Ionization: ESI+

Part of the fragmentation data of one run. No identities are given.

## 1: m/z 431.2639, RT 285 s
peaks = [(97.063,79),(107.084,79),(133.065,999),(151.079,74),(175.108,74),(178.168,69),(181.118,124),(184.078,69),(191.192,79),(231.106,87),(245.138,119),(251.155,82),(256.046,79),(276.168,79),(289.147,153),(297.134,383),(333.168,69),(359.217,79),(415.281,101),(429.190,111),(429.233,134),(429.283,146)]

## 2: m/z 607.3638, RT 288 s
peaks = [(87.044,127),(99.080,122),(109.063,226),(109.104,103),(133.092,132),(143.108,136),(145.103,96),(179.106,94),(291.155,153),(417.231,106),(423.186,108),(569.286,96),(575.679,106),(587.346,108),(591.317,101),(604.027,139),(604.356,176),(604.384,193),(605.034,101),(605.322,226),(605.380,432),(607.364,999)]

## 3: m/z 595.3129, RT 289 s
peaks = [(97.066,61),(117.092,57),(119.088,70),(133.088,169),(143.108,60),(164.123,54),(171.123,69),(175.132,61),(209.075,121),(287.084,70),(295.182,55),(350.175,72),(387.246,106),(391.179,58),(407.220,64),(435.195,85),(562.307,60),(591.417,57),(592.348,81),(592.401,72),(593.329,351),(595.309,999)]

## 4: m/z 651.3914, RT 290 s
peaks = [(99.112,97),(133.082,74),(149.058,74),(189.090,97),(208.118,70),(240.100,92),(259.150,92),(292.139,72),(298.159,81),(319.195,72),(333.164,88),(415.740,124),(433.231,77),(437.213,77),(475.260,74),(498.120,81),(506.839,83),(631.410,90),(648.385,257),(648.471,103),(649.352,511),(651.387,999)]

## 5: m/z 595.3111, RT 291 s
peaks = [(89.062,135),(123.040,75),(133.081,76),(153.090,82),(173.115,109),(177.114,121),(181.083,76),(190.135,66),(256.090,68),(267.154,95),(335.214,75),(363.221,71),(373.214,82),(409.194,82),(415.250,99),(419.205,92),(451.196,75),(507.317,66),(579.394,69),(592.354,213),(593.338,453),(595.311,999)]

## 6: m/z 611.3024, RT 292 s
peaks = [(83.049,58),(89.062,64),(103.070,37),(123.113,47),(127.077,42),(130.009,36),(133.063,37),(133.085,42),(173.111,64),(177.111,70),(227.129,39),(245.136,36),(259.812,37),(340.212,35),(423.195,74),(425.180,53),(432.732,39),(437.212,86),(563.374,39),(608.344,98),(609.326,203),(611.307,999)]

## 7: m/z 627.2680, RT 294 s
peaks = [(87.042,107),(127.072,105),(133.089,137),(171.139,146),(219.042,112),(227.127,202),(231.055,158),(235.154,107),(245.074,184),(245.939,156),(325.127,112),(334.204,112),(439.161,237),(440.223,105),(453.179,158),(542.015,107),(593.353,118),(623.036,160),(624.035,999),(624.359,174),(625.324,167),(627.267,400)]

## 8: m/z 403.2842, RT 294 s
peaks = [(83.052,86),(84.040,95),(121.089,80),(123.045,80),(125.093,77),(139.067,86),(157.086,80),(199.088,110),(211.149,83),(217.031,89),(218.222,92),(221.049,80),(285.096,95),(301.175,86),(324.141,86),(345.246,233),(359.705,101),(369.253,89),(381.051,92),(387.210,83),(401.247,294),(403.279,999)]

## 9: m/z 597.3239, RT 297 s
peaks = [(109.077,39),(125.098,59),(133.084,54),(151.079,37),(166.086,28),(193.055,28),(211.103,49),(221.113,29),(263.171,54),(280.893,31),(291.193,30),(304.196,30),(351.211,67),(387.237,37),(397.230,35),(409.219,138),(437.215,85),(495.281,29),(583.305,91),(594.366,68),(595.351,226),(597.327,999)]

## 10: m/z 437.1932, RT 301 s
peaks = [(89.062,44),(127.080,24),(149.143,19),(165.130,23),(179.180,19),(182.132,20),(187.108,19),(223.133,28),(239.148,22),(279.184,22),(294.133,22),(302.177,21),(307.319,21),(366.205,20),(368.176,20),(387.263,24),(391.147,19),(400.218,23),(403.257,30),(427.265,23),(435.278,232),(437.196,999)]

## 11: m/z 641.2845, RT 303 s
peaks = [(111.116,92),(117.089,90),(133.085,140),(165.106,80),(173.105,85),(177.113,92),(189.109,89),(195.104,110),(227.061,168),(227.125,317),(245.071,135),(263.081,202),(283.215,81),(285.182,83),(453.182,234),(471.188,193),(605.344,99),(607.308,115),(637.404,113),(638.367,89),(639.359,236),(641.284,999)]

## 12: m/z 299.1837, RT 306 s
peaks = [(123.093,50),(131.088,52),(141.065,47),(142.995,72),(155.140,47),(159.049,45),(159.105,67),(163.110,47),(169.083,72),(179.983,62),(181.103,92),(207.180,57),(219.114,57),(239.054,45),(253.187,97),(257.249,52),(268.090,60),(279.233,164),(281.207,222),(297.254,57),(297.291,167),(299.183,999)]

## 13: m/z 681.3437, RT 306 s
peaks = [(133.083,118),(141.097,84),(143.104,114),(159.099,102),(173.119,111),(177.110,118),(177.128,116),(187.092,84),(213.151,114),(245.141,86),(397.217,118),(463.214,102),(479.271,98),(493.238,139),(505.311,100),(551.317,102),(677.746,89),(678.385,93),(678.447,148),(679.326,184),(679.459,999),(681.340,445)]

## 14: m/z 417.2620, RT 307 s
peaks = [(103.042,88),(119.025,108),(119.083,140),(155.084,91),(163.136,82),(194.137,82),(202.111,117),(222.067,85),(249.158,91),(293.201,96),(301.199,102),(309.166,99),(357.250,99),(359.222,111),(367.141,99),(391.150,108),(399.278,105),(400.237,129),(415.205,129),(415.244,511),(415.297,359),(417.259,999)]

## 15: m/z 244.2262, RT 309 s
peaks = [(95.087,42),(127.074,59),(132.954,70),(143.081,52),(159.111,46),(167.061,72),(182.053,42),(183.177,39),(187.019,37),(195.031,35),(201.150,48),(207.108,77),(207.150,68),(210.141,39),(215.092,55),(225.124,42),(226.220,66),(227.204,144),(228.199,96),(233.099,63),(234.115,48),(244.229,999)]

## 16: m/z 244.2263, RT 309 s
peaks = [(109.103,165),(142.999,78),(144.117,71),(147.080,54),(157.057,95),(165.120,71),(175.038,78),(189.164,64),(191.142,67),(197.049,95),(206.126,71),(211.055,84),(215.056,74),(218.153,88),(226.124,128),(226.223,125),(227.115,91),(227.206,216),(228.204,111),(233.120,78),(244.229,999)]

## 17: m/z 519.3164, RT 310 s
peaks = [(101.084,60),(125.062,74),(165.091,78),(167.096,84),(217.177,70),(227.149,60),(233.144,68),(247.205,60),(251.842,62),(275.137,70),(275.198,60),(305.190,66),(311.272,66),(403.246,101),(404.252,72),(499.281,88),(501.344,97),(511.274,62),(512.787,80),(516.299,143),(517.206,94),(517.314,999)]

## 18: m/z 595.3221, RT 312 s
peaks = [(133.085,232),(137.137,188),(139.045,208),(146.096,208),(175.115,188),(191.135,222),(209.156,193),(212.122,169),(227.132,212),(235.150,251),(357.238,227),(390.195,174),(407.199,372),(408.231,217),(416.030,183),(436.260,169),(504.343,203),(562.310,179),(592.326,217),(592.412,183),(592.857,246),(593.321,999)]

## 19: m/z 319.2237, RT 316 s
peaks = [(125.130,65),(129.068,53),(139.149,49),(151.072,63),(163.032,51),(165.081,49),(186.136,63),(191.111,63),(209.046,71),(229.074,63),(234.157,59),(235.093,49),(239.140,61),(265.252,59),(275.141,59),(277.215,51),(300.293,67),(301.230,94),(301.276,71),(301.299,92),(317.213,333),(319.226,999)]

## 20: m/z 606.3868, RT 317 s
peaks = [(81.073,217),(133.079,205),(142.084,719),(154.088,196),(189.109,238),(249.175,205),(297.281,192),(365.207,230),(387.229,192),(425.346,355),(426.321,827),(427.325,410),(427.363,209),(444.335,644),(461.196,226),(588.378,288),(603.148,184),(603.355,898),(603.383,999),(603.982,247),(604.373,706),(606.393,330)]

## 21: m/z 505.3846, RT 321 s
peaks = [(102.066,33),(116.036,46),(139.110,35),(177.126,31),(184.076,36),(187.115,51),(211.059,33),(225.101,177),(279.232,40),(331.166,43),(333.202,40),(349.190,35),(350.318,697),(351.324,199),(352.334,38),(471.301,42),(485.300,51),(487.362,32),(502.311,36),(502.366,41),(503.337,424),(505.387,999)]

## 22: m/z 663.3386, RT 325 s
peaks = [(89.062,103),(124.082,103),(125.094,94),(155.104,99),(177.097,80),(187.109,108),(211.120,80),(217.071,85),(279.162,92),(319.172,94),(378.250,101),(417.261,113),(436.253,87),(455.272,101),(475.258,106),(490.292,82),(659.374,89),(660.375,148),(661.302,82),(661.356,150),(661.393,261),(663.340,999)]

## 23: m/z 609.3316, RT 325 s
peaks = [(149.123,79),(151.075,73),(161.107,77),(173.090,79),(193.128,75),(215.150,87),(228.150,69),(259.146,79),(261.057,71),(261.113,85),(266.188,87),(267.118,81),(294.209,69),(318.135,75),(399.255,73),(421.219,132),(422.214,71),(437.213,87),(606.431,91),(607.300,122),(607.402,278),(609.325,999)]

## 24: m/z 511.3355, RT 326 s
peaks = [(79.054,63),(97.102,63),(101.060,92),(105.066,65),(109.074,61),(109.105,69),(133.086,87),(177.054,71),(240.990,69),(253.129,87),(261.075,65),(282.285,83),(315.192,90),(373.185,73),(393.285,67),(428.179,67),(493.390,79),(497.311,75),(508.288,81),(508.397,79),(509.302,120),(511.341,999)]

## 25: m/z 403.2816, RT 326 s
peaks = [(77.037,35),(95.047,39),(105.067,35),(141.095,46),(157.018,42),(175.146,32),(199.171,55),(210.120,40),(227.143,34),(257.182,40),(274.135,35),(279.240,39),(299.257,65),(338.132,39),(343.226,86),(349.247,36),(359.172,47),(385.274,70),(386.269,34),(401.211,75),(401.280,141),(403.281,999)]

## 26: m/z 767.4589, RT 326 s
peaks = [(89.062,77),(141.088,87),(216.161,64),(218.148,72),(227.206,72),(271.205,66),(275.125,81),(293.214,93),(367.187,70),(417.262,70),(447.210,66),(534.338,68),(579.359,133),(674.391,73),(721.372,70),(727.441,70),(763.511,172),(764.436,122),(764.514,66),(765.433,344),(765.550,133),(767.461,999)]

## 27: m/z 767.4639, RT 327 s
peaks = [(177.111,51),(209.111,52),(213.116,62),(221.141,54),(227.117,51),(227.202,74),(231.114,54),(255.133,52),(283.825,62),(403.242,55),(487.308,55),(495.206,95),(539.418,57),(555.326,63),(556.980,55),(579.344,95),(704.325,65),(763.444,80),(764.443,63),(765.401,114),(765.479,131),(767.466,999)]

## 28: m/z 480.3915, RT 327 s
peaks = [(99.042,111),(125.093,103),(143.104,123),(152.058,101),(183.105,96),(195.099,91),(199.168,289),(200.102,121),(240.264,98),(281.294,126),(282.276,91),(283.282,106),(325.315,93),(350.317,697),(351.319,267),(387.144,186),(405.161,189),(406.173,98),(477.286,133),(478.285,191),(478.406,252),(480.390,999)]

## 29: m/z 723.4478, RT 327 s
peaks = [(133.085,145),(160.114,107),(165.088,149),(177.109,164),(184.072,130),(227.124,152),(227.202,136),(283.164,117),(295.229,117),(334.189,111),(483.341,193),(489.266,161),(521.357,199),(585.821,114),(653.055,111),(697.427,107),(720.385,149),(721.327,149),(721.398,322),(721.445,297),(721.820,120),(723.449,999)]

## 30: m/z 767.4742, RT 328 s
peaks = [(89.058,37),(96.091,42),(133.085,118),(163.110,64),(177.112,37),(182.934,44),(184.072,57),(189.057,37),(249.101,41),(371.229,47),(407.252,62),(436.309,42),(437.219,42),(456.377,42),(501.310,54),(631.264,39),(673.305,41),(749.398,49),(764.428,46),(765.358,68),(765.442,299),(767.467,999)]

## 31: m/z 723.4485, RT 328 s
peaks = [(125.095,59),(133.099,57),(165.105,59),(177.109,128),(221.145,89),(236.154,62),(264.156,52),(333.202,67),(371.248,54),(415.210,59),(415.233,79),(551.320,63),(627.388,57),(704.434,73),(719.424,128),(719.477,57),(720.381,87),(720.435,100),(720.504,85),(721.414,146),(721.491,73),(723.440,999)]

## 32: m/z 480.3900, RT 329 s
peaks = [(151.105,37),(159.122,34),(177.113,37),(188.104,35),(199.172,83),(200.098,49),(200.170,36),(201.101,50),(249.148,33),(281.295,118),(350.318,470),(351.317,106),(369.137,42),(405.162,31),(405.205,33),(423.177,31),(445.303,34),(464.336,34),(477.280,49),(477.319,56),(478.408,203),(480.390,999)]

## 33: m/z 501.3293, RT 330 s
peaks = [(115.045,217),(123.114,210),(125.057,381),(145.098,217),(147.118,204),(161.138,217),(166.086,204),(183.095,230),(219.172,250),(222.104,204),(225.100,697),(283.287,263),(285.149,270),(291.087,210),(329.204,204),(339.384,204),(350.320,999),(351.320,309),(423.284,230),(475.207,388),(487.337,230),(499.304,683)]

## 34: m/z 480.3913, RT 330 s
peaks = [(133.084,39),(165.122,55),(188.104,40),(200.102,158),(200.170,40),(229.156,79),(240.270,57),(263.056,37),(281.296,65),(282.299,44),(283.169,41),(327.161,40),(327.191,39),(350.318,695),(351.321,71),(383.331,44),(405.161,58),(457.258,42),(461.353,69),(477.328,71),(478.412,159),(480.392,999)]

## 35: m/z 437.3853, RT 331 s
peaks = [(133.082,25),(139.086,43),(147.115,20),(155.102,19),(157.095,104),(158.095,30),(198.125,18),(200.141,27),(207.131,27),(250.138,14),(279.265,14),(291.225,14),(323.184,15),(332.187,15),(417.280,16),(419.315,16),(421.351,16),(422.328,16),(435.268,90),(435.322,99),(435.371,145),(437.385,999)]

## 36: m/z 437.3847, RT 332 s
peaks = [(123.127,12),(139.089,17),(143.105,15),(152.107,12),(155.077,13),(157.098,266),(158.111,16),(159.117,19),(175.149,23),(203.140,12),(227.184,13),(246.119,12),(349.179,15),(354.954,13),(412.191,13),(434.382,15),(435.065,21),(435.226,26),(435.271,83),(435.323,113),(435.370,163),(437.385,999)]

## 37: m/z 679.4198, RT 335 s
peaks = [(125.095,80),(157.100,44),(184.073,52),(195.133,35),(209.159,35),(227.203,71),(256.138,34),(379.154,37),(441.238,41),(455.285,55),(477.252,37),(491.327,71),(492.315,99),(506.362,39),(573.830,38),(643.388,52),(675.927,40),(676.402,47),(676.461,37),(677.367,166),(677.430,144),(679.420,999)]

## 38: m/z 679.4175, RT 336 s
peaks = [(87.045,133),(107.071,77),(133.082,119),(181.082,82),(184.072,77),(227.196,221),(232.140,77),(303.234,77),(311.188,144),(349.185,130),(350.181,80),(351.180,119),(419.189,84),(426.247,77),(491.311,254),(560.510,144),(563.999,91),(643.416,88),(676.418,93),(677.374,588),(677.439,104),(679.421,999)]

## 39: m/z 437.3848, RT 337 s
peaks = [(89.059,13),(99.988,11),(114.049,14),(121.103,11),(125.095,12),(139.041,15),(139.086,50),(154.096,12),(157.096,289),(158.098,20),(175.145,13),(200.138,19),(325.321,67),(326.323,31),(335.154,13),(350.308,24),(373.189,11),(391.204,13),(418.202,13),(435.322,33),(435.372,65),(437.385,999)]

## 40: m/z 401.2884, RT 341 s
peaks = [(89.062,10),(133.085,9),(144.075,10),(161.076,10),(188.107,9),(202.118,11),(207.092,9),(222.976,9),(257.139,9),(282.278,225),(283.306,15),(284.275,22),(285.051,13),(294.151,10),(345.166,11),(349.206,12),(381.283,9),(392.165,11),(399.212,16),(399.303,16),(399.364,12),(401.287,999)]

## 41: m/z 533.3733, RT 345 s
peaks = [(131.079,202),(136.125,167),(147.102,182),(165.067,236),(189.188,177),(249.152,157),(282.277,197),(325.666,157),(328.669,202),(345.216,241),(378.313,167),(396.152,162),(419.188,221),(437.359,182),(488.277,157),(512.337,192),(513.340,172),(518.363,167),(530.333,172),(531.251,256),(531.292,453),(531.366,999)]

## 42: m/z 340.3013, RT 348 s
peaks = [(97.101,67),(113.057,34),(113.072,140),(130.096,95),(160.010,34),(164.078,41),(209.141,39),(267.182,33),(282.279,999),(282.337,37),(283.137,42),(283.289,65),(326.305,217),(338.248,49),(338.284,48),(340.300,128)]

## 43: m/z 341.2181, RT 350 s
peaks = [(88.075,51),(91.053,108),(121.099,43),(130.096,43),(141.133,36),(163.108,33),(171.035,34),(185.020,39),(249.146,33),(256.037,34),(281.169,35),(282.138,33),(282.276,999),(283.281,97),(326.304,169),(339.298,286)]

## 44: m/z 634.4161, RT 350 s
peaks = [(89.060,61),(142.086,208),(154.084,282),(172.104,64),(177.111,60),(188.101,82),(308.266,81),(343.329,61),(424.344,90),(436.338,96),(454.354,999),(455.359,230),(472.366,184),(616.386,81),(617.419,58),(631.364,75),(631.399,93),(631.426,96),(631.896,62),(632.353,67),(632.390,107),(632.441,84)]

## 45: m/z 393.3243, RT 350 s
peaks = [(89.056,39),(115.046,29),(127.073,25),(139.112,25),(140.075,37),(141.162,26),(152.067,26),(155.082,27),(191.100,31),(209.115,36),(221.138,26),(250.179,27),(263.226,30),(277.245,27),(282.277,52),(285.060,26),(341.256,26),(349.281,38),(360.231,25),(383.207,49),(391.238,31),(393.323,999)]

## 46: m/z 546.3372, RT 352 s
peaks = [(133.084,129),(144.077,57),(149.095,80),(161.132,43),(177.116,97),(210.116,101),(213.112,54),(227.127,48),(228.136,42),(245.065,61),(254.147,41),(263.235,50),(307.266,195),(308.266,103),(326.316,41),(377.295,42),(457.200,42),(524.073,47),(543.326,93),(544.326,102),(544.369,70),(546.335,999)]

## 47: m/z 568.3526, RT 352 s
peaks = [(124.080,50),(152.060,49),(177.115,63),(192.102,41),(221.151,47),(227.102,49),(254.147,76),(282.277,67),(283.285,58),(307.261,373),(308.265,48),(351.302,53),(418.234,57),(523.397,137),(544.843,52),(565.333,85),(565.871,78),(566.295,59),(566.415,81),(566.455,62),(566.848,110),(568.344,999)]

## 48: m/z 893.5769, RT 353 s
peaks = [(203.147,14),(325.321,58),(326.327,27),(331.098,11),(351.202,12),(385.185,27),(394.328,13),(453.296,13),(551.288,10),(585.371,10),(657.729,10),(723.406,11),(779.467,26),(780.484,13),(879.628,11),(889.629,23),(890.591,15),(890.643,12),(891.479,17),(891.583,15),(892.042,15),(893.581,999)]

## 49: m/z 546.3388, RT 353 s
peaks = [(80.055,52),(83.085,49),(89.058,73),(119.074,55),(133.086,95),(177.115,86),(199.127,72),(227.131,47),(243.153,96),(298.189,46),(306.257,51),(307.260,270),(308.273,97),(355.211,50),(400.193,47),(415.229,96),(429.261,47),(461.177,51),(543.331,142),(543.378,70),(544.340,147),(546.339,999)]

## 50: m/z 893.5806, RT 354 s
peaks = [(121.102,7),(307.260,19),(308.264,16),(325.277,8),(325.318,50),(326.288,9),(326.329,17),(327.328,7),(385.180,9),(565.331,7),(595.322,8),(710.440,7),(779.463,18),(795.544,14),(855.586,6),(889.514,11),(889.632,37),(890.526,11),(890.638,22),(891.552,18),(891.619,8),(893.579,999)]

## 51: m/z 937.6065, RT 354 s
peaks = [(89.059,14),(123.125,9),(149.058,9),(172.148,9),(207.108,9),(233.066,11),(287.142,11),(307.262,26),(308.262,17),(325.321,61),(326.321,12),(449.286,11),(455.214,13),(504.327,9),(611.352,11),(639.348,10),(683.377,10),(823.515,25),(824.503,16),(933.669,32),(935.512,27),(937.605,999)]

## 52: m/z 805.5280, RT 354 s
peaks = [(184.079,14),(307.270,22),(308.266,31),(325.319,57),(326.324,15),(415.195,22),(433.191,16),(434.195,17),(435.322,17),(451.193,19),(507.281,27),(525.634,15),(657.423,14),(691.418,16),(756.391,15),(766.495,13),(801.474,16),(802.483,15),(802.583,15),(803.450,26),(803.491,49),(805.528,999)]

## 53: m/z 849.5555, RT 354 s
peaks = [(89.057,19),(133.085,15),(184.076,9),(251.080,8),(307.260,16),(325.321,64),(353.251,12),(507.298,9),(551.294,16),(552.307,9),(666.421,12),(675.353,9),(680.410,11),(735.449,21),(815.560,10),(845.450,11),(845.515,14),(845.607,28),(846.506,13),(846.600,23),(847.546,21),(849.555,999)]

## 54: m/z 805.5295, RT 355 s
peaks = [(89.059,11),(307.257,23),(308.260,28),(325.315,36),(326.324,20),(362.192,19),(385.186,17),(397.173,20),(406.233,12),(415.181,16),(421.236,12),(433.195,27),(507.272,22),(524.547,12),(579.328,12),(691.446,35),(707.503,30),(756.386,14),(766.544,20),(801.539,18),(803.533,13),(805.527,999)]

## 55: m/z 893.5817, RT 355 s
peaks = [(135.077,14),(256.177,12),(307.265,42),(325.318,32),(326.324,16),(347.178,17),(385.187,16),(386.187,13),(393.316,21),(491.740,12),(637.172,13),(711.444,22),(715.358,13),(717.949,13),(779.482,23),(889.623,46),(890.024,13),(890.502,13),(890.635,21),(891.491,13),(891.580,19),(893.581,999)]

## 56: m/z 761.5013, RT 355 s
peaks = [(85.104,29),(133.088,17),(205.118,19),(242.287,16),(282.267,17),(291.171,19),(307.262,39),(325.322,110),(326.338,19),(379.160,22),(386.189,19),(415.196,35),(437.211,16),(461.299,17),(470.247,21),(647.407,26),(735.909,17),(757.456,22),(758.411,17),(758.533,20),(759.431,47),(761.499,999)]

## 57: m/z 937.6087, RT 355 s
peaks = [(81.077,15),(133.083,32),(291.216,16),(307.252,21),(308.270,30),(314.212,16),(325.323,123),(355.178,16),(518.203,16),(587.354,15),(639.364,24),(711.375,18),(719.356,18),(824.523,16),(839.573,35),(904.725,15),(933.566,25),(933.653,48),(934.660,27),(935.505,21),(935.657,21),(937.603,999)]

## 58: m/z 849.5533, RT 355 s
peaks = [(133.084,24),(184.071,19),(307.263,34),(308.263,17),(325.322,66),(326.327,33),(393.327,12),(415.178,15),(459.309,12),(542.378,12),(666.917,18),(735.466,17),(751.526,13),(810.561,15),(845.479,16),(845.536,18),(845.608,44),(846.615,16),(847.405,15),(847.521,36),(847.588,31),(849.554,999)]

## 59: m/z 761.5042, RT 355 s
peaks = [(89.059,24),(100.123,28),(177.101,30),(195.095,20),(239.145,21),(241.161,20),(313.060,21),(325.326,121),(365.160,22),(387.235,19),(391.239,21),(399.344,29),(433.196,32),(585.312,27),(634.826,19),(725.430,21),(745.048,20),(757.440,33),(757.514,23),(758.512,25),(759.410,33),(761.503,999)]

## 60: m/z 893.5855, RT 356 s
peaks = [(89.062,25),(251.124,17),(307.259,26),(308.272,25),(325.320,171),(326.324,80),(327.333,17),(393.311,24),(509.309,18),(551.393,23),(595.333,23),(696.992,19),(710.436,24),(779.456,17),(795.557,20),(889.521,22),(889.571,20),(889.621,37),(890.582,18),(890.626,44),(891.523,30),(893.581,999)]

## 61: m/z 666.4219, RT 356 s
peaks = [(89.058,109),(133.084,132),(166.090,40),(177.113,124),(221.138,116),(243.154,69),(254.140,48),(265.164,37),(276.151,45),(294.214,41),(307.263,41),(309.195,40),(396.260,39),(633.921,41),(645.383,40),(655.428,66),(655.926,55),(663.325,63),(663.408,93),(663.937,366),(664.441,299),(666.416,999)]

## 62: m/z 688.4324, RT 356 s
peaks = [(89.061,54),(117.091,51),(133.083,100),(145.109,35),(199.123,73),(221.139,39),(243.156,35),(265.160,44),(325.320,57),(361.200,35),(527.332,34),(604.361,37),(655.424,44),(665.904,42),(677.425,38),(677.940,70),(685.430,106),(685.478,45),(685.951,260),(686.394,46),(686.452,311),(688.431,999)]

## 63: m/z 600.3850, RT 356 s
peaks = [(85.102,48),(89.061,174),(133.088,128),(144.074,62),(149.105,54),(177.112,207),(199.127,73),(221.137,59),(243.149,47),(276.155,67),(301.272,55),(321.115,42),(342.208,46),(483.278,58),(563.864,44),(589.387,84),(597.041,43),(597.367,199),(597.903,216),(598.403,133),(598.695,57),(600.378,999)]
